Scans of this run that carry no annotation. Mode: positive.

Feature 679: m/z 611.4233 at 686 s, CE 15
122.9284 = 4; 170.1693 = 7; 190.9102 = 7; 206.8885 = 5; 216.9221 = 5; 217.0509 = 4; 221.0871 = 8; 258.8998 = 12
266.9266 = 4; 266.9967 = 5; 267.0165 = 7; 326.1037 = 5; 340.8693 = 5; 355.0661 = 6; 384.9487 = 6; 548.4322 = 8
606.8521 = 4; 611.4229 = 100

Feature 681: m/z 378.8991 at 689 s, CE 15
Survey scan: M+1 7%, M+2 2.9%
107.9673 = 41; 195.0014 = 94; 205.1945 = 82; 214.1019 = 53; 224.1176 = 56; 243.1170 = 100; 289.1823 = 59

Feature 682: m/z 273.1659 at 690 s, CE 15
106.0658 = 25; 107.0634 = 40; 133.0768 = 54; 143.0857 = 63; 149.0857 = 25; 162.0899 = 28; 170.1012 = 60; 173.0836 = 33
174.1308 = 42; 198.0911 = 26; 216.1502 = 42; 217.1822 = 33; 273.1663 = 100

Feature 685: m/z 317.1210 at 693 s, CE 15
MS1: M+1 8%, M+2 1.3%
151.0535 = 16; 175.0882 = 16; 184.8869 = 13; 204.1377 = 16; 209.2395 = 16; 215.1585 = 16; 294.7168 = 16; 303.1008 = 15
311.7585 = 15; 317.1234 = 100

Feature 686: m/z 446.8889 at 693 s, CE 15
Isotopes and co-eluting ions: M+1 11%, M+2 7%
106.9513 = 86; 112.8991 = 100; 200.9330 = 75; 209.9775 = 93; 239.0805 = 86; 272.9199 = 79; 317.1689 = 61; 401.2175 = 54
414.3248 = 82; 418.4317 = 71; 432.9828 = 82

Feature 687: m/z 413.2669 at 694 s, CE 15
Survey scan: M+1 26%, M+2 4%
114.0936 = 67; 180.0501 = 94; 191.0974 = 42; 209.1230 = 88; 227.1981 = 42; 237.0724 = 91; 261.0490 = 100; 301.1747 = 58
349.0487 = 67; 358.9554 = 67; 370.0236 = 48; 413.2672 = 55

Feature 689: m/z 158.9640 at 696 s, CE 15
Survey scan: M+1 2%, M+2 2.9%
107.0462 = 41; 142.0682 = 45; 143.0609 = 35; 143.0779 = 65; 147.0813 = 65; 157.0858 = 100

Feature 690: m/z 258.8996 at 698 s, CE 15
118.0658 = 96; 146.0961 = 58; 158.9234 = 79; 180.1527 = 75; 183.0710 = 100; 186.9718 = 62; 189.1092 = 88; 200.1200 = 100
203.1315 = 75; 213.1165 = 75

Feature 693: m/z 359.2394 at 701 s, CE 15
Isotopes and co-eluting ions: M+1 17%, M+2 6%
170.9409 = 3; 174.0884 = 5; 185.0819 = 11; 189.0496 = 6; 222.0931 = 17; 224.0646 = 3; 257.2696 = 3; 268.2938 = 5
268.3026 = 7; 285.2923 = 6; 318.1451 = 5; 319.0930 = 6; 319.1798 = 7; 352.0571 = 3; 355.3654 = 3; 359.2403 = 100

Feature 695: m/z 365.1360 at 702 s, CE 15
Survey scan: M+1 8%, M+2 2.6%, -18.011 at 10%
118.8720 = 39; 161.0210 = 37; 176.9899 = 85; 178.0848 = 44; 182.0969 = 51; 213.1441 = 100; 246.0377 = 34; 337.1663 = 63
365.1347 = 66

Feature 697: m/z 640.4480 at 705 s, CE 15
165.9281 = 17; 232.9000 = 16; 286.9460 = 15; 296.7875 = 13; 311.2910 = 12; 344.3265 = 24; 362.1209 = 12; 378.2500 = 16
404.9842 = 22; 427.3144 = 20; 450.7870 = 13; 476.1905 = 16; 549.8154 = 20; 560.2700 = 26; 593.5386 = 18; 594.5237 = 26
613.3782 = 15; 640.4454 = 100

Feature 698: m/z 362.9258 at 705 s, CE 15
114.0749 = 64; 144.9162 = 59; 172.9485 = 41; 176.1044 = 100; 184.8839 = 34; 240.1240 = 70; 286.0639 = 48; 305.0850 = 34
326.8027 = 32; 327.1977 = 61; 337.1557 = 45; 347.1597 = 55; 352.0237 = 68; 352.1247 = 34

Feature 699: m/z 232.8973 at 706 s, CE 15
117.0586 = 52; 118.0635 = 63; 119.0599 = 74; 127.0527 = 71; 130.0661 = 52; 134.0830 = 55; 135.0785 = 63; 144.0861 = 100
148.1120 = 77; 149.1084 = 48; 172.1152 = 61; 177.0844 = 45; 178.1344 = 58; 188.0780 = 87; 201.0487 = 58; 218.1556 = 48
220.1043 = 77

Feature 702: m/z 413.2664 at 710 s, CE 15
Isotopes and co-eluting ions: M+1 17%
189.0166 = 35; 200.8443 = 47; 218.9273 = 43; 237.0072 = 61; 243.1749 = 67; 287.1196 = 39; 297.2844 = 59; 325.2123 = 49
330.1856 = 43; 335.2162 = 37; 339.0719 = 100; 342.7848 = 69; 366.0811 = 31; 371.1582 = 31; 400.7285 = 78; 413.2640 = 25
413.2702 = 53

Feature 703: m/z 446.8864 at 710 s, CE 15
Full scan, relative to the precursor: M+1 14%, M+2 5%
119.0733 = 35; 138.0217 = 33; 149.0232 = 67; 174.9375 = 37; 175.9433 = 33; 176.0694 = 72; 184.9809 = 44; 237.7644 = 33
242.9228 = 100; 266.9969 = 51; 267.1843 = 49; 349.9520 = 39; 349.9914 = 49; 372.1998 = 58; 381.0404 = 56; 391.1438 = 49

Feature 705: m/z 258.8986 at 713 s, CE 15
118.0682 = 54; 119.0715 = 68; 120.0793 = 95; 124.1198 = 49; 125.0920 = 84; 131.0775 = 83; 132.1053 = 84; 148.0750 = 51
149.0625 = 73; 158.0937 = 46; 172.1103 = 45; 177.1219 = 51; 178.1082 = 100; 178.1343 = 73; 179.1158 = 83; 200.1085 = 81
204.1496 = 54; 248.0937 = 65

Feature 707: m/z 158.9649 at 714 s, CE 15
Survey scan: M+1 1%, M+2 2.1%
100.0779 = 44; 113.9600 = 61; 115.0579 = 67; 122.0697 = 55; 129.0561 = 75; 138.0923 = 100; 143.0614 = 94; 143.0751 = 67

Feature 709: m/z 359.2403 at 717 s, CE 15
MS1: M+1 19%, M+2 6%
158.9812 = 4; 164.0820 = 2; 178.0948 = 3; 226.9513 = 6; 229.1411 = 2; 234.8044 = 4; 255.1574 = 6; 257.1452 = 4
288.1205 = 5; 306.7680 = 6; 311.0919 = 2; 315.1468 = 3; 323.0602 = 2; 328.9636 = 2; 359.2382 = 100

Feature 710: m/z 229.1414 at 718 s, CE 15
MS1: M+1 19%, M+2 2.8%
121.0650 = 34; 131.0615 = 52; 145.0786 = 52; 148.0894 = 31; 150.0751 = 29; 160.0878 = 52; 171.1024 = 73; 172.0816 = 50
172.0891 = 33; 174.0983 = 40; 186.1033 = 63; 188.1398 = 33; 212.0678 = 90; 213.1135 = 69; 214.1340 = 54; 229.1391 = 100

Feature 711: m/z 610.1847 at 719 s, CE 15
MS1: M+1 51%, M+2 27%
147.0675 = 28; 207.0325 = 11; 221.0843 = 58; 222.0855 = 13; 265.0184 = 8; 266.9990 = 74; 267.9991 = 18; 281.0518 = 68
282.0514 = 8; 283.0479 = 9; 326.9653 = 12; 355.0689 = 100; 356.0697 = 36; 357.0670 = 31; 358.0690 = 9; 400.9845 = 51
415.0379 = 8; 610.1833 = 21

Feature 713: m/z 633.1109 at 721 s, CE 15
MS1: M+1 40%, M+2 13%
122.9243 = 10; 217.9253 = 16; 236.8033 = 11; 258.8183 = 13; 262.0472 = 17; 361.1949 = 16; 421.8420 = 12; 421.8508 = 14
458.3432 = 15; 459.0363 = 19; 459.1437 = 14; 507.7587 = 12; 517.4030 = 14; 539.8472 = 13; 565.2729 = 17; 565.9933 = 10
573.5504 = 11; 633.1082 = 100

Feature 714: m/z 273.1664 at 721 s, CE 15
100.0788 = 20; 128.0479 = 15; 129.0694 = 8; 130.0660 = 8; 141.0274 = 9; 150.1083 = 11; 152.1066 = 11; 159.1382 = 8
160.0768 = 13; 174.1008 = 12; 177.1267 = 14; 183.1973 = 15; 194.0957 = 10; 196.1091 = 17; 201.0450 = 14; 205.0790 = 15
209.1113 = 22; 273.1671 = 100

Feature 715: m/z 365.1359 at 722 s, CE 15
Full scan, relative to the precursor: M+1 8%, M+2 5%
161.1320 = 60; 181.9819 = 38; 186.9166 = 28; 188.1125 = 46; 196.0889 = 100; 227.2066 = 40; 233.0249 = 52; 281.1219 = 50
341.2197 = 30; 365.1394 = 38

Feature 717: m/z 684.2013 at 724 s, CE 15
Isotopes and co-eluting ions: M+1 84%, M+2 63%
149.0452 = 14; 207.0322 = 37; 221.0826 = 36; 222.0842 = 9; 225.0433 = 9; 266.9976 = 13; 281.0514 = 26; 324.9895 = 13
341.0172 = 100; 342.0138 = 14; 342.0227 = 15; 355.0702 = 47; 356.0758 = 10; 429.0912 = 53; 430.0914 = 37; 659.7142 = 11
684.1960 = 19; 684.2111 = 10

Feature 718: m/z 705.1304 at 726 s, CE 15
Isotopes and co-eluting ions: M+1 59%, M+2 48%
158.9648 = 6; 174.9373 = 9; 184.9581 = 7; 198.9657 = 5; 227.1993 = 4; 253.0442 = 5; 269.0095 = 5; 300.0117 = 6
356.8948 = 5; 375.1143 = 7; 436.8534 = 8; 469.2056 = 5; 600.4949 = 6; 620.6934 = 6; 642.8262 = 5; 677.4630 = 7
696.7785 = 9; 705.1285 = 100

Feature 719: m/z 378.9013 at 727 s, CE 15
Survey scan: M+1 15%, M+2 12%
142.9405 = 100; 159.0034 = 50; 195.0010 = 37; 238.1202 = 58; 249.1392 = 39; 294.1635 = 37; 310.0844 = 61; 339.1935 = 55

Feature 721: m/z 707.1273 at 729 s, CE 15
106.9524 = 7; 213.7783 = 7; 258.9000 = 7; 300.9664 = 6; 305.1095 = 6; 354.0236 = 7; 367.8076 = 6; 433.9625 = 6
453.8759 = 7; 510.9326 = 6; 543.8509 = 6; 575.5668 = 7; 580.4851 = 6; 627.7368 = 11; 652.1100 = 9; 657.9137 = 7
663.4303 = 10; 707.1304 = 100

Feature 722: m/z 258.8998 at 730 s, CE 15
123.0949 = 42; 128.0500 = 97; 142.0066 = 53; 144.0814 = 42; 163.1329 = 64; 174.1289 = 50; 180.1206 = 64; 182.0602 = 61
190.1771 = 61; 199.1053 = 58; 200.1082 = 100; 202.1137 = 83; 203.0214 = 58; 203.0713 = 61; 218.1183 = 53; 236.0948 = 75
243.1335 = 47; 244.1075 = 42

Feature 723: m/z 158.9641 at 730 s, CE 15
119.0609 = 78; 122.0842 = 23; 132.1005 = 50; 142.0609 = 38; 143.0754 = 100; 144.0652 = 27; 146.0948 = 60

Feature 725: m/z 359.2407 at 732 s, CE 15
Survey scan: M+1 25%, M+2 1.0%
116.0500 = 3; 119.0826 = 3; 176.9943 = 3; 212.2226 = 5; 218.1644 = 5; 234.1171 = 3; 252.1317 = 5; 268.2970 = 4
274.9583 = 6; 279.8322 = 2; 288.0389 = 3; 303.0838 = 2; 306.1042 = 3; 315.1467 = 3; 321.7447 = 4; 326.9598 = 3
359.2391 = 100

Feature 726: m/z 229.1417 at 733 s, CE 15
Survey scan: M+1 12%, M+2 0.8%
124.0894 = 21; 130.0739 = 15; 134.0696 = 16; 136.0991 = 26; 142.0373 = 20; 147.0871 = 31; 148.0892 = 56; 158.0953 = 16
171.0937 = 27; 174.1290 = 25; 175.0982 = 16; 185.1059 = 22; 192.7962 = 20; 200.1183 = 25; 201.0767 = 38; 211.1204 = 23
214.1277 = 20; 229.1432 = 100

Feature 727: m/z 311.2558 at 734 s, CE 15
124.1138 = 82; 133.0763 = 42; 150.0935 = 31; 175.0339 = 38; 183.0688 = 36; 185.1070 = 62; 214.1084 = 100; 235.1448 = 31
255.1904 = 44; 311.2557 = 44

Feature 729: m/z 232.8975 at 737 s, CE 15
106.0652 = 87; 107.0661 = 28; 120.0789 = 28; 128.0499 = 33; 132.0831 = 28; 134.0950 = 60; 134.1000 = 63; 150.9770 = 35
157.1026 = 31; 158.0972 = 72; 162.0641 = 46; 174.1278 = 100; 176.9311 = 30; 177.1029 = 28; 187.0629 = 30; 192.1132 = 35
192.1366 = 30; 229.0027 = 63

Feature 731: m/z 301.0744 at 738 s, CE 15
116.0707 = 40; 120.0810 = 44; 128.0611 = 35; 146.0602 = 44; 150.1269 = 54; 161.1098 = 35; 188.1481 = 35; 192.0783 = 56
204.1387 = 54; 204.1757 = 37; 212.2379 = 52; 221.1105 = 40; 243.1863 = 29; 250.1048 = 40; 268.3064 = 37; 285.1344 = 44
287.3196 = 100

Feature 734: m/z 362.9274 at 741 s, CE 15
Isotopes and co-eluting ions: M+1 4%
159.2000 = 91; 167.9948 = 48; 169.8041 = 39; 207.2324 = 100; 233.1115 = 54; 305.1551 = 43; 307.1818 = 46; 309.1197 = 43
321.1573 = 52; 333.1402 = 41

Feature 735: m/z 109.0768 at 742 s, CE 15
102.3926 = 100

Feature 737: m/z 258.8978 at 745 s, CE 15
115.0574 = 52; 131.0366 = 88; 131.0697 = 70; 157.0773 = 48; 160.1154 = 43; 164.1029 = 43; 165.0692 = 58; 173.0965 = 35
174.1837 = 50; 175.0848 = 35; 186.0520 = 48; 189.0786 = 45; 190.1620 = 75; 204.1347 = 55; 222.1002 = 43; 229.1136 = 100
240.2738 = 40; 244.1446 = 40

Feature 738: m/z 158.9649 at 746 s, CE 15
105.0363 = 32; 106.0638 = 40; 129.0683 = 30; 143.0744 = 45; 145.0769 = 53; 146.0859 = 32; 147.1081 = 100; 157.0935 = 81

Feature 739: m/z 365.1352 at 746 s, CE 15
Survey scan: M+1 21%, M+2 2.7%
174.1894 = 100; 177.9856 = 84; 186.0991 = 47; 199.0857 = 56; 210.9826 = 100; 266.1386 = 72

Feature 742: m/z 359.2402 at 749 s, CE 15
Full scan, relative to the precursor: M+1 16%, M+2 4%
158.0160 = 7; 158.9670 = 7; 174.9966 = 4; 180.0670 = 7; 186.1081 = 6; 214.1416 = 5; 224.0290 = 5; 255.1567 = 8
260.1578 = 6; 268.2973 = 10; 309.7881 = 10; 313.2017 = 19; 331.1088 = 6; 332.1750 = 7; 344.8152 = 6; 359.2400 = 100

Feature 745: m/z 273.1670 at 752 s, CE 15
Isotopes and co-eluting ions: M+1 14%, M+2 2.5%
115.0556 = 33; 121.0753 = 30; 130.8348 = 20; 135.0903 = 43; 170.0919 = 27; 176.0817 = 43; 177.1528 = 69; 180.0795 = 24
196.1203 = 37; 201.0487 = 20; 215.1132 = 21; 218.9458 = 29; 234.0468 = 33; 255.1404 = 23; 259.2227 = 20; 273.1672 = 100

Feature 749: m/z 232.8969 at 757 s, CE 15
137.0849 = 54; 144.0844 = 54; 145.0898 = 44; 148.9531 = 46; 157.0971 = 54; 159.0534 = 50; 173.0699 = 48; 173.1051 = 100
174.1307 = 87; 177.1151 = 65; 188.1420 = 40; 189.1153 = 38; 190.1357 = 48; 195.1855 = 44; 196.1020 = 65; 204.1439 = 69
212.2279 = 58; 216.0924 = 48

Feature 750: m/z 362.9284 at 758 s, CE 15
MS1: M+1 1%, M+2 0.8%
252.1098 = 82; 259.0978 = 65; 292.2291 = 91; 311.0780 = 100; 316.1445 = 83

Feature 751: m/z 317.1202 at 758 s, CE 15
132.9809 = 8; 134.0981 = 15; 134.9819 = 8; 174.0767 = 12; 176.0926 = 11; 184.8910 = 10; 208.0890 = 8; 220.2651 = 16
235.1363 = 9; 237.0977 = 23; 260.1062 = 19; 262.1320 = 12; 278.1186 = 12; 317.1202 = 100

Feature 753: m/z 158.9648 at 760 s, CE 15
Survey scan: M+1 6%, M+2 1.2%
115.0573 = 100; 119.0610 = 38; 121.0746 = 29; 130.0659 = 40; 144.0782 = 36; 147.0848 = 29; 157.0878 = 44

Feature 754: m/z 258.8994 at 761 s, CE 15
121.0765 = 33; 129.0708 = 61; 135.0769 = 78; 135.8696 = 33; 136.0988 = 59; 144.0721 = 74; 147.0897 = 46; 153.0697 = 37
158.0892 = 91; 159.1043 = 54; 179.1347 = 50; 186.1031 = 52; 221.0293 = 39; 225.1168 = 100; 228.1338 = 48; 230.1580 = 65
231.1336 = 61; 231.1468 = 39

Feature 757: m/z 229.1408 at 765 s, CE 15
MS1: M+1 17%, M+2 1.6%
116.9972 = 23; 119.0606 = 44; 123.0910 = 18; 142.0524 = 18; 149.0335 = 25; 158.1003 = 22; 160.0960 = 16; 161.0931 = 23
170.0982 = 23; 172.1106 = 21; 184.0843 = 21; 187.1241 = 28; 201.1076 = 40; 202.0983 = 21; 202.9605 = 15; 205.0331 = 48
213.1161 = 19; 229.1385 = 100

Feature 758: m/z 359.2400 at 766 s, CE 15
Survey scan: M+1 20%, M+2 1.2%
138.8395 = 5; 164.0721 = 8; 187.8214 = 5; 189.1658 = 6; 194.0955 = 7; 211.1001 = 12; 244.0098 = 6; 249.2853 = 6
301.0265 = 7; 304.1944 = 4; 314.2093 = 12; 315.1475 = 5; 359.2421 = 100

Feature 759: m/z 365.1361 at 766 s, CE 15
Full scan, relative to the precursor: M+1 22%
186.1077 = 19; 210.9381 = 26; 237.1378 = 19; 244.1079 = 39; 296.9191 = 30; 330.2845 = 27; 333.3495 = 26; 365.1343 = 100

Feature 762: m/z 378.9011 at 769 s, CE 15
128.9567 = 32; 195.0044 = 33; 201.8435 = 33; 218.0550 = 22; 248.9199 = 30; 314.7549 = 44; 320.2897 = 100; 321.7532 = 25
337.3122 = 44; 340.2528 = 46; 361.0234 = 62; 362.2137 = 44

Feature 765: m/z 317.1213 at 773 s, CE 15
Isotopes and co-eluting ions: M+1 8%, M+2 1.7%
120.0809 = 30; 134.0952 = 30; 160.1153 = 15; 192.0764 = 15; 225.0931 = 19; 262.1250 = 24; 274.1024 = 13; 299.2752 = 11
303.1681 = 26; 317.1202 = 100

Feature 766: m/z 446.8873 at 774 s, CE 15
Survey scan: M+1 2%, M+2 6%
106.9489 = 76; 143.9393 = 56; 158.9671 = 73; 180.0002 = 55; 184.8917 = 41; 200.8628 = 44; 230.0086 = 85; 241.9992 = 56
242.9229 = 47; 244.9262 = 71; 247.0971 = 59; 265.0416 = 58; 383.2954 = 74; 430.2597 = 100

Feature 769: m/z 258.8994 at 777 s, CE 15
119.0616 = 66; 122.0877 = 96; 133.0802 = 100; 137.0030 = 34; 138.1179 = 42; 150.0921 = 77; 156.0815 = 87; 163.0856 = 43
163.1251 = 30; 180.1253 = 28; 183.1149 = 40; 187.1004 = 45; 188.0764 = 45; 192.1351 = 57; 196.9008 = 38; 200.1273 = 40
203.1271 = 30; 220.1905 = 45

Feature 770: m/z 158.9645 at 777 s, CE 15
105.0453 = 42; 121.0769 = 73; 132.0542 = 22; 142.0563 = 33; 143.0737 = 100; 145.0752 = 22; 145.1663 = 21

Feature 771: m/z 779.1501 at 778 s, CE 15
201.8606 = 14; 250.2501 = 53; 274.8730 = 17; 277.0187 = 25; 286.9529 = 14; 362.0569 = 66; 390.8710 = 16; 396.4217 = 24
448.8523 = 24; 486.6534 = 16; 490.8824 = 19; 512.7941 = 17; 641.8727 = 19; 663.0316 = 16; 680.9899 = 21; 692.4885 = 17
734.8410 = 40; 779.1443 = 100

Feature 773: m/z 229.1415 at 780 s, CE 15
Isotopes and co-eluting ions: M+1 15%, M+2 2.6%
108.0639 = 26; 108.0706 = 30; 109.0763 = 21; 121.0867 = 46; 129.0436 = 19; 130.0284 = 29; 132.0813 = 38; 141.0716 = 20
172.0845 = 23; 174.1230 = 19; 174.1302 = 35; 175.0979 = 33; 176.1215 = 20; 183.8588 = 27; 187.1237 = 38; 211.1096 = 19
213.0638 = 28; 229.1414 = 100

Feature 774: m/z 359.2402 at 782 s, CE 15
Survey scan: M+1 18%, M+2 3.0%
122.0697 = 4; 133.0277 = 10; 133.0616 = 4; 161.1337 = 3; 207.1370 = 5; 224.0305 = 3; 234.8123 = 5; 291.0735 = 3
341.3568 = 6; 359.2397 = 100

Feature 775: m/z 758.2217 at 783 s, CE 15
149.0449 = 24; 221.0846 = 42; 223.0817 = 18; 226.9529 = 23; 281.0509 = 76; 341.0175 = 100; 342.0256 = 19; 343.0160 = 21
355.0692 = 35; 356.0620 = 17; 356.0744 = 20; 399.8231 = 21; 451.8320 = 21; 453.1641 = 20; 474.1705 = 20; 504.1093 = 17
505.1031 = 26; 545.9197 = 20

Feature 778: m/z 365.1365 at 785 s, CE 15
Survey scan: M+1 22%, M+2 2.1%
105.0685 = 54; 144.0834 = 30; 174.0634 = 65; 211.0025 = 23; 234.9335 = 38; 244.0223 = 28; 245.8944 = 96; 252.7520 = 35
254.1684 = 41; 256.3074 = 28; 268.1668 = 32; 281.1262 = 35; 310.8810 = 38; 315.9192 = 29; 324.3287 = 22; 348.1847 = 22
365.1368 = 100

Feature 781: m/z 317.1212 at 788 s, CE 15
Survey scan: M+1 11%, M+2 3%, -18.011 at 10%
112.0928 = 7; 125.0053 = 18; 134.1058 = 7; 171.8652 = 6; 184.8887 = 20; 200.1357 = 11; 215.1770 = 9; 221.0814 = 7
239.1935 = 11; 252.0267 = 11; 257.1389 = 13; 276.1609 = 12; 317.1199 = 100

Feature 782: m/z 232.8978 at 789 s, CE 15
104.0280 = 100; 117.0587 = 37; 134.1030 = 49; 144.0800 = 37; 150.1069 = 49; 151.0317 = 31; 162.1076 = 47; 174.0871 = 49
175.1506 = 33; 176.0868 = 37

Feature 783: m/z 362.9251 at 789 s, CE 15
115.0480 = 100; 115.0960 = 45; 121.0746 = 91; 144.0819 = 49; 158.0330 = 68; 158.9671 = 94; 177.0194 = 49; 223.9471 = 91
305.1552 = 65; 316.1433 = 68; 319.2222 = 52; 322.2382 = 49; 345.1159 = 65; 347.1142 = 45

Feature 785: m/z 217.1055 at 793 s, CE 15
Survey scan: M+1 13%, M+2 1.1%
120.0787 = 34; 121.0761 = 78; 126.0264 = 30; 141.0564 = 46; 143.0753 = 58; 146.0947 = 57; 150.0399 = 35; 158.0727 = 39
159.0901 = 33; 161.1063 = 100; 176.0919 = 41; 176.9530 = 78; 180.0541 = 50; 186.1031 = 35; 192.0667 = 83

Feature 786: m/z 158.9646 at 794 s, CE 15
100.0769 = 53; 120.0787 = 100; 123.0790 = 29; 127.0568 = 39; 141.0583 = 62; 143.0758 = 29; 146.0763 = 65

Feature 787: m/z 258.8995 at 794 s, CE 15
108.0798 = 52; 116.1336 = 35; 122.9273 = 100; 160.8287 = 27; 160.9183 = 29; 162.1254 = 41; 164.1449 = 55; 189.1358 = 30
194.1999 = 82; 206.1223 = 34; 214.1282 = 36; 217.1025 = 50; 220.1079 = 34

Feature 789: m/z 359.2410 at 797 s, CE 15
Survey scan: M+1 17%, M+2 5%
111.9834 = 4; 126.1405 = 3; 127.0429 = 4; 164.0809 = 5; 179.2236 = 3; 185.1157 = 4; 190.0746 = 7; 213.0926 = 5
220.0310 = 4; 221.0963 = 3; 224.0300 = 4; 270.1451 = 4; 271.0493 = 4; 298.9149 = 3; 315.1933 = 7; 325.9943 = 6
348.9720 = 4; 359.2424 = 100

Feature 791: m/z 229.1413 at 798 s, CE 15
103.0560 = 15; 108.0638 = 25; 121.0830 = 14; 124.0837 = 23; 128.1476 = 23; 132.0621 = 29; 140.9648 = 38; 144.0838 = 24
148.0879 = 100; 160.1154 = 18; 172.0892 = 30; 173.0837 = 16; 174.1261 = 14; 177.1085 = 17; 184.1703 = 28; 189.1177 = 20
213.1113 = 52; 229.1438 = 43

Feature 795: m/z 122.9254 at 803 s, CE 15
107.0619 = 100

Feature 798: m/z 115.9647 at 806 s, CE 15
102.2546 = 100

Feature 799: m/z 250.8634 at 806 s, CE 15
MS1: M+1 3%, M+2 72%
110.8924 = 44; 122.0841 = 40; 126.9012 = 25; 138.9102 = 100; 140.9103 = 46; 140.9319 = 32; 144.0473 = 37; 156.8873 = 30
167.9609 = 25; 185.8691 = 25; 188.0402 = 44; 225.8671 = 26; 232.8606 = 37; 243.8742 = 39

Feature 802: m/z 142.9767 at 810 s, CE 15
100.9570 = 52; 100.9619 = 100; 103.9584 = 44; 115.0550 = 81

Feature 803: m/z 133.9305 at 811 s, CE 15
106.0518 = 100; 121.5555 = 56

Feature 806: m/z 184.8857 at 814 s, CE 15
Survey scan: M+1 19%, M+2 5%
101.9503 = 51; 101.9633 = 46; 130.9573 = 46; 131.0840 = 54; 132.9077 = 55; 143.9252 = 100; 172.0896 = 37

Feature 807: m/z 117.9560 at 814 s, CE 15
111.3578 = 100

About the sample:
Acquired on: Waters SYNAPT G2-S
